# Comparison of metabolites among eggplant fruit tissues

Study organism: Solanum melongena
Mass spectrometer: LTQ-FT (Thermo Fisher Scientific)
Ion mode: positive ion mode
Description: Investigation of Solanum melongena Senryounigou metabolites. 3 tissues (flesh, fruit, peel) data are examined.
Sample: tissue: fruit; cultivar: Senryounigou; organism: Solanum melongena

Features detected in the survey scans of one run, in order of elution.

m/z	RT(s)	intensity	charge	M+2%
378.028	288	1.7e3	-	-
192.063	293	3.5e3	-	-
563.338	293	3.1e3	-	-
192.065	293	1.8e3	-	-
265.006	295	2.8e3	-	-
562.818	295	2.3e3	-	-
192.059	295	1.9e3	-	-
563.341	297	3.5e3	-	-
265.008	297	2.6e3	-	-
1212.779	306	2.8e3	-	-
346.261	306	2.4e3	-	-
609.256	312	2.2e3	-	-
609.296	312	2.0e3	-	-
810.371	312	1.7e3	2	-
379.039	312	1.3e3	-	-
609.308	312	1.2e3	-	-
1101.782	312	1.0e3	-	-
378.022	312	9.0e2	-	-
609.227	312	8.3e2	-	-
1118.726	315	2.0e3	-	-
810.441	315	1.2e3	-	-
609.267	315	1.2e3	-	-
810.463	315	1.2e3	-	-
376.048	315	9.3e2	-	-
377.042	315	6.0e2	-	-
378.025	317	1.6e3	-	-
569.828	332	1.6e3	-	-
669.672	334	3.5e3	-	-
542.712	334	2.6e3	-	-
628.705	334	2.4e3	-	-
290.842	336	2.5e3	-	-
374.799	336	2.3e3	-	-
343.124	368	3.5e3	-	-
325.129	372	2.9e3	-	-
811.271	372	2.7e3	-	-
162.553	372	2.7e3	-	-
649.261	372	2.6e3	-	-
487.174	372	2.0e3	-	-
204.086	372	1.6e3	-	-
342.144	372	1.4e3	-	-
325.167	372	8.4e2	-	-
504.192	374	2.6e3	-	-
162.558	374	2.5e3	-	-
487.149	374	2.2e3	-	-
162.554	374	2.1e3	-	-
289.092	374	2.1e3	-	-
219.026	374	1.6e3	-	-
342.131	374	1.5e3	-	-
543.132	376	2.9e3	-	-
705.185	376	2.7e3	-	-
384.150	376	2.5e3	-	-
519.178	376	2.0e3	-	-
864.319	378	3.2e3	-	-
391.285	378	2.2e3	-	-
885.249	378	2.1e3	-	-
204.087	378	1.6e3	-	-
810.372	378	1.0e3	-	-
1101.604	383	9.4e2	-	-
360.144	385	1.9e3	-	-
383.077	385	1.8e3	-	-
609.267	385	1.5e3	-	-
1139.613	385	1.4e3	-	-
489.193	387	3.3e3	-	-
360.155	387	3.2e3	-	-
360.160	387	2.3e3	-	-
723.233	387	2.0e3	-	-
702.300	387	2.0e3	-	-
1119.728	387	1.9e3	-	-
723.161	387	1.7e3	-	-
343.125	387	1.7e3	-	-
702.233	389	3.3e3	-	-
343.122	389	3.1e3	-	-
360.141	389	2.9e3	-	-
1407.433	389	2.3e3	-	-
360.132	389	1.9e3	-	-
360.164	389	1.4e3	-	-
1044.310	389	1.3e3	-	-
382.083	392	3.2e3	-	-
381.070	392	2.7e3	-	-
702.285	392	2.7e3	1	-
381.059	392	1.6e3	-	-
360.137	392	1.5e3	-	-
723.126	392	1.5e3	-	-
324.207	392	1.3e3	-	-
264.066	392	8.6e2	-	-
380.034	394	3.4e3	-	-
361.153	394	2.5e3	-	-
1139.701	394	1.5e3	-	-
1102.620	394	1.3e3	-	-
190.537	394	1.3e3	-	-
376.048	394	1.1e3	-	-
264.074	394	9.6e2	-	-
378.016	397	1.2e3	-	-
378.021	397	8.2e2	-	-
385.135	402	3.3e3	-	-
1102.746	402	1.2e3	-	-
810.349	402	6.1e2	-	-
235.182	407	3.3e3	-	-
381.036	407	1.0e3	-	-
810.393	413	1.2e3	-	-
1494.750	415	3.2e3	-	-
146.116	415	1.5e3	-	-
378.046	415	1.4e3	-	-
1101.535	417	1.0e3	-	-
391.285	420	2.3e3	-	-
1139.565	427	1.1e3	-	-
378.016	427	9.5e2	-	-
236.184	427	8.8e2	-	-
284.099	430	2.3e3	-	-
210.061	433	9.9e2	-	-
304.643	433	7.9e2	-	-
1101.823	433	6.2e2	-	-
230.990	436	3.2e3	-	-
230.986	436	7.8e2	-	-
1102.541	436	7.4e2	-	-
906.430	439	2.4e3	2	-
423.018	439	1.6e3	-	-
210.062	439	1.3e3	-	-
376.053	439	6.0e2	-	-
378.050	439	5.6e2	-	-
1118.552	439	4.6e2	-	-
230.991	441	3.0e3	-	-
610.247	441	6.9e2	-	-
811.326	441	6.5e2	-	-
249.206	441	6.5e2	-	-
379.030	441	4.6e2	-	-
1101.783	444	1.7e3	-	-
376.019	444	1.1e3	-	-
360.151	444	7.9e2	-	-
378.029	444	6.8e2	-	-
811.920	447	2.5e3	-	-
1140.566	447	6.2e2	-	-
198.185	447	6.2e2	-	-
609.206	450	5.3e2	-	-
379.043	450	4.4e2	-	-
378.016	452	1.1e3	-	-
380.038	452	9.9e2	-	-
1119.641	452	7.5e2	-	-
812.419	452	5.9e2	-	-
1119.599	452	3.5e2	-	-
1118.774	455	1.5e3	-	-
1139.701	455	1.3e3	-	-
1123.697	455	9.0e2	-	-
429.240	455	4.7e2	-	-
391.285	458	2.4e3	-	-
379.039	458	1.9e3	-	-
1139.615	458	1.7e3	-	-
377.043	458	1.1e3	-	-
609.242	458	1.1e3	-	-
380.022	458	6.0e2	-	-
379.031	458	5.1e2	-	-
1141.661	461	2.4e3	-	-
405.197	464	8.0e2	-	-
608.274	464	6.7e2	-	-
1118.856	464	5.0e2	-	-
1140.618	473	1.2e3	-	-
1142.663	473	9.1e2	-	-
1147.761	473	9.1e2	-	-
188.018	473	5.3e2	-	-
611.288	476	9.5e2	-	-
626.280	476	9.0e2	-	-
1124.683	476	6.0e2	-	-
1119.642	476	5.8e2	-	-
551.330	476	4.8e2	-	-
551.363	476	4.8e2	-	-
1140.705	479	9.7e2	-	-
810.371	482	2.2e3	-	-
304.638	482	8.1e2	-	-
625.291	482	6.8e2	-	-
811.328	482	5.0e2	-	-
436.343	482	5.0e2	-	-
380.027	482	4.6e2	-	-
378.016	485	1.2e3	-	-
376.019	485	1.2e3	-	-
1139.743	485	9.9e2	1	-
377.040	485	8.8e2	-	-
304.641	485	8.6e2	-	-
382.030	485	7.7e2	-	-
405.208	485	3.6e2	-	-
1120.780	485	3.3e2	-	-
811.876	491	4.9e2	-	-
607.266	494	7.1e2	-	-
1139.475	494	4.3e2	-	-
204.087	494	3.3e2	-	-
810.897	497	1.2e3	-	-
1119.630	503	4.1e2	-	-
379.045	503	3.3e2	-	-
810.483	506	5.6e2	-	-
235.175	509	5.6e2	-	-
198.185	509	5.6e2	-	-
1118.550	509	4.7e2	-	-
249.206	511	8.4e2	-	-
811.352	511	4.6e2	-	-
551.328	517	4.4e2	-	-
1247.817	520	5.6e2	-	-
811.329	520	4.4e2	-	-
380.013	520	3.8e2	-	-
610.299	523	8.4e2	-	-
236.184	523	7.5e2	-	-
380.027	523	5.2e2	-	-
188.016	523	5.2e2	-	-
1103.632	526	4.3e2	-	-
380.022	529	6.3e2	-	-
294.264	529	5.4e2	-	-
378.016	532	1.1e3	-	-
812.420	535	8.8e2	-	-
405.207	535	5.1e2	-	-
188.018	535	3.5e2	-	-
551.352	538	2.3e3	-	-
810.943	538	1.6e3	-	-
405.448	538	6.2e2	-	-
551.340	538	3.4e2	-	-
810.963	541	1.5e3	-	-
377.031	541	4.3e2	-	-
625.262	541	3.9e2	-	-
810.896	544	1.0e3	-	-
249.206	544	7.0e2	-	-
610.269	544	4.9e2	-	-
1103.790	544	4.2e2	-	-
540.947	547	1.3e3	-	-
551.833	547	3.2e2	-	-
405.454	550	5.9e2	-	-
391.285	553	2.5e3	-	-
810.395	553	1.1e3	-	-
391.295	553	3.5e2	-	-
378.016	556	1.1e3	-	-
608.273	556	8.6e2	-	-
551.331	562	5.0e2	-	-
551.854	565	1.9e3	-	-
1119.694	568	9.8e2	-	-
236.184	568	8.8e2	-	-
380.027	568	4.2e2	-	-
204.085	568	3.3e2	-	-
378.016	571	1.2e3	-	-
376.019	571	9.8e2	-	-
391.274	571	5.3e2	-	-
188.017	574	5.4e2	-	-
1119.644	574	4.0e2	-	-
304.641	580	7.6e2	-	-
382.029	580	4.3e2	-	-
379.039	583	1.6e3	-	-
266.233	583	4.9e2	-	-
1118.551	586	4.5e2	-	-
1103.753	586	4.0e2	-	-
625.304	589	3.6e2	-	-
379.029	589	3.3e2	-	-
378.016	595	1.1e3	-	-
376.019	595	9.9e2	-	-
812.420	595	7.6e2	-	-
236.180	595	3.9e2	-	-
376.057	595	3.5e2	-	-
380.022	600	6.0e2	-	-
1103.668	600	4.9e2	-	-
610.269	600	4.2e2	-	-
189.015	600	4.1e2	-	-
378.016	603	1.2e3	-	-
540.612	603	1.2e3	-	-
552.355	603	9.0e2	-	-
249.206	603	7.0e2	-	-
392.287	603	6.5e2	-	-
391.263	603	4.4e2	-	-
810.808	606	3.6e2	-	-
235.186	609	3.5e2	-	-
1141.563	609	3.0e2	-	-
1118.814	618	1.2e3	1	-
405.454	618	4.4e2	-	-
810.897	621	8.8e2	-	-
550.829	621	4.2e2	-	-
376.019	624	1.1e3	-	-
379.045	624	4.5e2	-	-
294.264	624	4.2e2	-	-
324.208	627	7.0e2	-	-
607.266	627	6.4e2	-	-
378.050	627	6.0e2	-	-
1103.788	627	4.7e2	-	-
551.365	627	3.1e2	-	-
613.160	633	1.6e3	-	-
307.083	633	1.4e3	-	-
376.032	633	9.6e2	1	-
608.273	633	8.3e2	-	-
1118.597	633	4.9e2	-	-
1124.704	633	4.1e2	-	-
811.350	633	3.8e2	-	-
378.015	636	9.2e2	-	-
1494.785	636	6.9e2	-	-
392.289	636	6.7e2	-	-
307.076	636	4.4e2	-	-
753.068	636	4.4e2	-	-
811.375	639	9.6e2	-	-
609.216	639	4.0e2	-	-
1102.786	642	1.2e3	-	-
188.017	645	5.4e2	-	-
379.028	645	3.9e2	-	-
188.018	648	4.9e2	-	-
376.019	651	1.0e3	-	-
173.128	651	5.2e2	-	-
810.897	653	1.0e3	-	-
266.232	653	3.4e2	-	-
198.185	659	6.8e2	-	-
610.246	659	6.2e2	-	-
1101.822	659	6.0e2	-	-
380.013	659	3.8e2	-	-
304.650	659	3.3e2	-	-
1118.639	662	8.4e2	1	-
551.873	662	4.3e2	-	-
469.354	665	1.4e3	-	-
377.042	665	1.1e3	-	-
304.641	665	9.6e2	-	-
626.280	665	9.4e2	-	-
235.173	665	7.7e2	-	-
550.829	665	4.6e2	-	-
810.987	665	4.6e2	-	-
376.019	668	1.0e3	-	-
1102.537	668	7.1e2	-	-
1119.551	668	4.6e2	-	-
1120.782	668	4.2e2	-	-
1103.625	668	3.5e2	-	-
236.184	671	9.3e2	-	-
540.921	671	3.7e2	-	-
625.303	674	4.7e2	-	-
392.288	674	4.6e2	-	-
436.343	677	8.7e2	-	-
405.448	677	6.4e2	-	-
1118.855	677	4.9e2	-	-
391.263	677	4.6e2	-	-
376.053	677	4.5e2	-	-
405.211	677	4.2e2	-	-
304.629	677	3.9e2	-	-
540.947	680	1.5e3	-	-
378.029	680	7.7e2	-	-
551.831	680	3.5e2	-	-
245.077	683	1.9e3	-	-
376.019	683	1.2e3	-	-
1124.682	683	8.5e2	-	-
376.031	683	7.8e2	-	-
1103.789	683	4.6e2	-	-
378.016	686	1.2e3	-	-
405.203	686	7.2e2	-	-
811.397	689	8.6e2	-	-
381.036	689	8.5e2	-	-
405.197	689	8.0e2	-	-
641.272	689	5.4e2	-	-
810.325	692	1.1e3	1	-
1101.745	695	1.8e3	1	-
1232.801	697	3.3e3	1	-
609.255	697	3.0e3	-	-
380.301	697	2.4e3	-	-
810.441	697	1.8e3	1	-
609.228	697	1.5e3	-	-
173.127	697	1.3e3	-	-
376.048	697	1.2e3	-	-
1101.576	697	9.0e2	1	-
610.312	697	9.0e2	-	-
1103.708	700	2.5e3	-	-
522.381	700	2.0e3	-	-
810.393	700	1.4e3	-	-
1102.616	700	1.3e3	-	-
611.287	700	8.8e2	-	-
378.016	706	9.5e2	-	-
235.176	706	6.9e2	-	-
391.285	714	2.6e3	-	-
379.039	714	1.8e3	-	-
1104.713	714	1.1e3	-	-
1139.743	714	5.3e2	-	-
610.233	717	6.9e2	-	-
304.642	717	6.2e2	-	-
173.128	720	2.2e3	-	-
1101.615	720	1.7e3	-	-
376.019	720	1.2e3	-	-
405.448	720	8.6e2	-	-
198.185	720	7.9e2	-	-
338.254	720	7.4e2	-	-
379.047	720	6.1e2	-	-
811.876	720	5.7e2	-	-
1238.786	723	2.7e3	1	-
610.267	726	5.5e2	-	-
380.027	726	4.6e2	-	-
810.506	728	5.6e2	-	-
391.274	734	7.3e2	-	-
378.050	734	4.7e2	-	-
540.947	737	2.0e3	3	-
324.207	737	8.7e2	-	-
1142.666	737	5.5e2	-	-
625.249	737	4.8e2	-	-
1118.774	740	1.4e3	1	-
235.177	740	1.2e3	-	-
626.280	740	9.2e2	-	-
1102.538	740	8.6e2	-	-
188.017	740	6.7e2	-	-
811.464	740	6.2e2	-	-
811.945	740	3.4e2	-	-
391.285	743	2.4e3	-	-
249.206	743	1.1e3	-	-
286.092	746	2.3e3	-	-
1118.639	746	1.0e3	-	-
1119.556	746	5.1e2	-	-
551.330	746	4.4e2	-	-
551.352	749	2.3e3	1	-
469.354	749	1.8e3	-	-
1146.758	749	1.7e3	1	-
